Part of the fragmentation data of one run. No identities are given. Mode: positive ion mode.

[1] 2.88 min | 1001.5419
strong (>30%): 230.1152 337.2244 365.2208 594.3246
medium (5-30%): 136.0740 155.0847 183.1500 213.0848 217.1315 229.1587 231.1176 233.1292 240.1698 245.1288 252.1354 253.1419 261.1243 268.1644 269.1596 329.1870 338.2267 366.2123 390.1838 399.1992 408.1958 440.2384 484.2879 500.2905 528.2847 562.2627 577.2936 595.3261 596.3350 741.3933 772.4080 773.4226

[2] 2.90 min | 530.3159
strong (>30%): 229.1581
medium (5-30%): 127.0891 155.0837 230.1591 284.1413
weak (<5%): 70.0657 120.0830 156.0827 183.1515 217.1349 245.1307 274.1582 285.1445 302.1503 376.2221 399.2036

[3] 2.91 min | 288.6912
strong (>30%): 110.0721 178.1355 223.1572
medium (5-30%): 70.0658 93.0443 95.0598 107.0619 116.0732 206.1308 224.1610 233.1397 251.1540
weak (<5%): 80.0450 81.0460 84.0747 86.0970 111.0736 112.0855 115.0879 117.0794 123.0573 135.0667 138.0764 145.0753 149.1026 159.0702 166.0634 179.1323 181.0607 195.0698 202.0209 205.1494 207.1283 226.0894 237.0979 239.1733

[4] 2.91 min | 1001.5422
strong (>30%): 183.1515 230.1181 337.2222 365.2195 594.3253 595.3227
medium (5-30%): 120.0823 136.0760 155.0858 217.1365 229.1575 231.1135 233.1337 245.1296 252.1430 261.1247 262.1243 301.1876 329.1886 338.2310 339.2313 390.1821 399.1883 408.1974 415.2026 440.2606 441.2507 476.2510 484.2915 505.2439 506.2521 512.2734 562.2604 581.3419 772.4131 773.3924

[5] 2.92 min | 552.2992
strong (>30%): 229.1567 439.1947
medium (5-30%): 120.0637 148.1236 155.0842 167.0788 173.0885 183.1532 194.0773 195.0965 207.1077 211.1440 212.1345 213.1036 217.1421 230.1636 238.1099 244.1273 252.1540 255.1642 277.1100 281.0711 296.1368 314.1306 324.2310 326.1990 337.2268 342.1413 354.1124 383.2005 399.1888 438.2187 440.2038 441.3063 464.3349 531.3075

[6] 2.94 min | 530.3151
strong (>30%): 229.1570
medium (5-30%): 127.0882 155.0826 230.1588 284.1410 302.1493
weak (<5%): 70.0647 120.0823 156.0829 183.1525 217.1360 231.1592 245.1311 256.1450 274.1595 371.2103 376.2215 399.2000

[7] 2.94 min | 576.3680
strong (>30%): 183.1502 211.1451 223.1551 251.1508 326.2103
medium (5-30%): 70.0645 86.0602 110.0708 111.0823 116.0769 138.0651 178.1356 184.1613 212.1382 215.0900 217.1233 224.1611 229.1548 234.1295 250.1190 252.1645 253.2739 268.1541 308.1519 331.1677 439.2903 439.6742 461.2909
weak (<5%): 136.0760 139.0663 206.1312 207.1352 290.1948 302.1728 327.2088 440.2924

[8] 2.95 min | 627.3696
strong (>30%): 155.0868 217.1327 229.1549 286.1787 383.2325
medium (5-30%): 84.0805 124.1130 130.0547 159.1016 170.9817 183.1541 184.1527 195.0876 211.1487 213.0942 227.1064 230.1553 245.1282 246.1386 252.1280 268.1750 284.1462 287.1831 327.2127 335.1465 337.2173 397.1203 399.1807 403.1510 406.0999 414.2581 416.2194 471.7811 481.2981 484.2952 513.2935

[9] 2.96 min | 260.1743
strong (>30%): 146.0519 159.0639 160.0747 172.0753 175.0641 176.0696 186.0928 188.0717 188.1442 199.0963 214.1189
medium (5-30%): 130.0693 136.0908 147.0691 154.0619 174.0541 185.0967 189.0808 242.1594 258.1571

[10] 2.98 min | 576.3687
strong (>30%): 183.1509 211.1466 223.1559 251.1538 326.2062
medium (5-30%): 110.0232 110.0749 116.0752 117.0722 138.0658 139.1186 178.1394 179.1376 184.1519 203.1000 205.1369 206.1332 212.1450 213.1031 224.1552 226.1081 229.1487 252.1542 314.1664 324.2285 327.2205 343.6590 361.1267 377.2178 399.2054 415.3998 433.2804 439.2969 461.2850
weak (<5%): 108.0665 283.1474

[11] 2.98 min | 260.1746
strong (>30%): 175.0650
medium (5-30%): 120.0815 121.0852 130.0690 132.0757 146.0670 147.0701 159.0732 172.0742 176.0693 177.0942 183.0727 185.0877 186.0894 187.1013 188.0767 198.0989 202.0839 232.1670 240.1496

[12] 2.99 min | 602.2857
strong (>30%): 167.0824 217.1359 245.1282 340.1350 360.1927
medium (5-30%): 116.0725 117.0722 120.0818 135.0886 166.0912 181.0946 183.1504 199.0869 200.1405 211.1444 215.0866 218.1373 229.1567 239.0348 243.0791 250.1185 257.1018 260.1667 263.1389 277.1647 312.1361 314.9803 352.1354 376.1663 383.2456 423.1915 454.2753 455.2589 459.2129 487.1975 524.5842

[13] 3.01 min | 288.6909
strong (>30%): 110.0699 178.1346 223.1590
medium (5-30%): 70.0694 86.0972 93.0445 95.0595 98.0658 108.0598 116.0715 117.0766 139.0659 159.0779 161.1021 162.0500 163.0739 169.0946 173.0880 175.0642 186.0600 206.1177 224.1637 226.1655 229.1757 233.1489 234.1621 251.1551 252.1385 270.1814
weak (<5%): 179.1435 249.1416

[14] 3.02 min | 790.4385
strong (>30%): 229.1559 383.2293
medium (5-30%): 120.0809 136.0755 155.0808 183.1480 230.1609 233.1307 252.1343 261.1256 262.1236 286.1774 337.2254 365.2197 384.2340 390.1823 408.1913 530.2936 562.2672
weak (<5%): 107.0551 127.0888 198.9789 217.1326 240.1792 270.1494 279.1076 302.1380 318.1555 338.2685 361.1992 364.1853 415.1888 498.7924 505.2548 533.2443 627.3444

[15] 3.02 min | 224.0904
strong (>30%): 179.0605 207.0554
medium (5-30%): 152.0506 153.0455 180.0655 181.0767 196.0966 197.0740 208.0588
weak (<5%): 125.0375 128.0560 129.0461 149.0244 171.0606 175.8325 178.0367 179.9448

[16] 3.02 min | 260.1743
strong (>30%): 145.0519 159.0690 172.0748 175.0662 188.0704 258.1501
medium (5-30%): 70.0670 81.0515 106.0682 107.0485 120.0913 136.0459 146.0592 147.0701 160.0359 162.0581 176.0692 186.0894 188.1437 189.0716 197.0774 198.0842 200.0773 253.0502

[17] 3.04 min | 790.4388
strong (>30%): 229.1551 383.2316
medium (5-30%): 120.0832 136.0770 155.0811 217.1357 230.1569 233.1304 245.1310 261.1259 286.1771 384.2335 408.1887 505.2454 530.2975
weak (<5%): 70.0679 127.0835 183.1492 231.1583 234.1282 240.1610 246.1289 252.1320 262.1286 268.1680 287.1819 290.1485 302.1459 337.2336 362.1867 365.2208 390.1881 399.2091 409.1918 531.3042 562.2676

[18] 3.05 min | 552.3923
strong (>30%): 183.1511 211.1461 229.1551
medium (5-30%): 86.0969 230.1568 306.2189 324.2314
weak (<5%): 70.0635 120.0845 126.0589 155.1554 165.1399 200.1858 201.8576 207.0432 212.1487 214.1560 216.1286 223.1690 245.1239 251.1479 253.1418 255.1944 261.0827 268.1420 278.2367 294.1602 309.2002 322.1818 325.2322 326.2100 342.2354 393.1289 399.2566 410.1684 421.2796

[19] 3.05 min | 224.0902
strong (>30%): 179.0608 207.0569
medium (5-30%): 152.0495 180.0646 208.0597
weak (<5%): 94.0247 121.0503 128.0562 129.0504 130.0358 153.0442 154.0696 155.0443 169.0617 170.0576 171.0525 181.0739 182.0825 187.0963 196.0946 197.0699 198.0772 213.7644 224.0895

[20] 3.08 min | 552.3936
strong (>30%): 211.1458 229.1569
medium (5-30%): 183.1487 212.1387 230.1621 324.2290
weak (<5%): 70.0643 86.0970 98.0596 184.1546 213.1548 219.1377 239.1041 240.1697 245.1240 251.2087 255.1718 258.1559 296.2259 306.2227 307.2237 319.1004 325.2387 326.2102 327.2010 328.1356 333.1540 337.1681 342.2489 343.2416 391.6645 410.1945 420.2077 421.2753 439.2849 507.4140

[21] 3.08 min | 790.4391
strong (>30%): 229.1555 383.2314
medium (5-30%): 120.0830 155.0816 217.1344 230.1603 233.1302 245.1306 252.1387 261.1220 286.1754 384.2303 408.1874 505.2428 530.2977 562.2677
weak (<5%): 70.0672 127.0892 136.0806 169.1281 213.1220 215.0712 218.1433 234.1325 246.1330 270.1434 288.1823 302.1505 337.2214 365.2106 385.2233 409.1949 531.2881 548.4413 563.2709 628.3406

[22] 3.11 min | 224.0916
strong (>30%): 179.0623 207.0574
medium (5-30%): 152.0498 153.0487 171.0598 180.0635 181.0754 197.0718 208.0612
weak (<5%): 75.0060 125.0375 129.0425 146.0633 154.0628 170.0608 196.0906 198.0719 209.0569

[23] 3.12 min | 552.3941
strong (>30%): 183.1506 211.1452 229.1566
medium (5-30%): 70.0632 184.1512 212.1453 230.1575 324.2278
weak (<5%): 86.0940 125.0731 127.0482 165.1396 228.1058 231.1609 233.1293 248.1136 255.1737 274.7482 275.1498 289.1635 307.2036 309.1971 335.9980 339.3830 343.2454 378.1713 384.2318 407.1913 421.2921 426.9890 462.2620 465.2955 506.3654 512.2774 517.0057 549.3661

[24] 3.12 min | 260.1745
strong (>30%): 147.0689 175.0653 186.0954
medium (5-30%): 95.0844 123.1206 128.0488 130.0690 136.0756 144.0480 146.0624 158.0585 159.0680 160.0721 163.0658 172.0748 173.0628 176.0607 184.0859 187.0853 188.0776 189.1066 190.0896 198.0988 200.0742 206.0719 245.1136 258.1452

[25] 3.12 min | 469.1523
strong (>30%): 246.0613 247.0602
medium (5-30%): 127.0913 146.0515 171.1147 181.1030 211.1443 215.1456 243.1815 244.1585 253.1110 257.1834 263.1876 267.1732 273.1130 287.2482 319.2425 340.1232 357.1645 377.1432 410.1678 419.6975 464.2787
weak (<5%): 248.0492

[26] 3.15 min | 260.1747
strong (>30%): 175.0636
medium (5-30%): 93.0546 130.0617 136.0757 137.0589 143.0934 144.0480 146.0649 147.0689 159.0671 160.0682 171.0230 176.0637 181.0773 186.0807 188.0738 189.0716 212.0993 214.1449 258.1498
weak (<5%): 198.0930 242.1534 245.1136

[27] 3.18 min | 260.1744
strong (>30%): 175.0633
medium (5-30%): 93.0570 130.0693 132.0833 144.0484 146.0620 147.0704 154.0698 158.0629 159.0728 160.0525 162.0512 172.1004 174.0522 176.0697 184.0884 185.0620 186.0879 187.0965 188.0705 189.0753 198.0876 199.0963 202.1206 203.0823 215.1274 258.1584
weak (<5%): 110.0836 116.0472 148.0770 179.0508 230.1228

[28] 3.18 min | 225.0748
strong (>30%): 179.0606 207.0565
medium (5-30%): 152.0538 178.0314 180.0622 208.0607
weak (<5%): 102.0312 143.0175 150.0349 151.0390 170.0579 171.0568 197.0690 198.0950 209.0522 211.0615

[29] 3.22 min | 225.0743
strong (>30%): 179.0615 207.0568
medium (5-30%): 152.0526 178.0345 180.0637 208.0608
weak (<5%): 101.9540 120.0459 128.0492 129.0464 150.0380 153.0428 154.0533 158.0590 159.0703 170.0579 171.0568 194.0563 197.0756 209.0495

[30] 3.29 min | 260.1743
strong (>30%): 175.0647
medium (5-30%): 92.0451 93.0630 146.0620 147.0661 148.0654 159.0719 160.0763 162.0562 172.0761 174.0569 176.0683 177.0687 184.0799 186.0861 188.0691 214.0626
weak (<5%): 99.0529 104.0496 144.0863 163.0577 173.0797 189.0717 200.1186 202.0900 212.1458 243.1618 258.1556

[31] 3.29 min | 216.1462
strong (>30%): 159.0683
medium (5-30%): 86.9506 120.0468 130.0648 158.0586 172.0787
weak (<5%): 185.0790

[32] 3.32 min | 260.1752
strong (>30%): 146.0602 159.0685 175.0638
medium (5-30%): 104.0493 106.0745 130.0646 147.0641 148.0719 160.0679 162.0582 172.0781 176.0688 177.0683 184.0741 186.0792 188.0656 198.0895 200.1040 245.1232 258.1490
weak (<5%): 134.0606 136.0754 144.0728 158.0583 161.0532 173.0869 189.0759 190.0893 191.0836 196.0673 202.0925 204.1000 225.0354

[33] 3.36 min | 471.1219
strong (>30%): 247.0475
medium (5-30%): 224.1852 244.1760 245.0432 248.0523 249.0505
weak (<5%): 144.0783 179.0712 189.0887 265.0620 279.9915 345.2077 368.1973 452.2707

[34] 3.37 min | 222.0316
strong (>30%): 179.0613
medium (5-30%): 152.0536 153.0426 197.0780 207.0547
weak (<5%): 130.0396 136.1125 176.0097 180.0614 205.0115

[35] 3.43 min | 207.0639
strong (>30%): 179.0614
medium (5-30%): 129.0462 130.0473 146.0594 152.0483 170.0576 171.0565 180.0613
weak (<5%): 150.0455 153.0474 197.0746

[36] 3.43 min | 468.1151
strong (>30%): 247.0514
medium (5-30%): 207.0578 219.0215 225.0743 253.0505 273.0555
weak (<5%): 131.0742 145.0750 235.1583 237.0336 241.1979 242.2186 244.0473 244.1767 248.0464 265.0420 281.1561 300.0378 314.0875 317.0540 338.2571 351.2032 366.1344 412.3269 413.8944 430.7250

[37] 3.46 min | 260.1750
strong (>30%): 159.0675 175.0643
medium (5-30%): 146.0638 147.0692 158.0601 162.0524 163.0577 172.0766 176.0714 186.0905 188.0692
weak (<5%): 99.0466 130.0618 131.0702 133.0444 144.0557 160.0727 173.0996 178.0709 187.0813 189.0768 190.0861 191.0928 196.0677 198.1079 200.0834 201.0794 202.0883 258.1649

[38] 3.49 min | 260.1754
strong (>30%): 159.0703 175.0642
medium (5-30%): 146.0599 147.0656 160.0716 172.0780 176.0651 186.0890 188.0721 214.1213 258.1508
weak (<5%): 119.0738 120.0536 130.0666 133.0554 148.0690 155.0919 157.0427 162.0629 163.0582 173.0882 174.0623 175.1565 177.0731 184.0660 187.0527 189.0750 190.0898 198.0949 200.1069 201.0979 210.0900 230.1516 231.1970

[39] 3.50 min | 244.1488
strong (>30%): 158.0628 159.0665 172.0751 184.0764 185.0791 197.0866
medium (5-30%): 108.0401 116.0470 120.0775 130.0644 146.0671 154.0775 160.0765 175.0695 176.0734 186.0950 198.1014 212.1028 216.1005 242.1492

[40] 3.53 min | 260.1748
strong (>30%): 175.0640
medium (5-30%): 130.0662 146.0622 147.0695 158.0587 159.0662 162.0602 172.0792 173.0849 176.0682 186.0882 188.0685
weak (<5%): 92.0635 118.0675 126.1090 133.0543 144.0533 160.0811 174.0681 177.0604 179.2126 179.9557 183.0764 184.0746 187.0931 189.0864 190.0723 198.1047 199.1085 200.0828 201.1157 216.9258 224.0905 242.1505 251.2591 258.1628

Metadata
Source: Pseudomonas aeruginosa
Acquired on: microTOF LC
Extract: ethyl acetate/methanol
Genotype: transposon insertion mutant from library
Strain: PA14
Data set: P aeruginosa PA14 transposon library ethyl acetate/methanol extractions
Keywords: proteomics
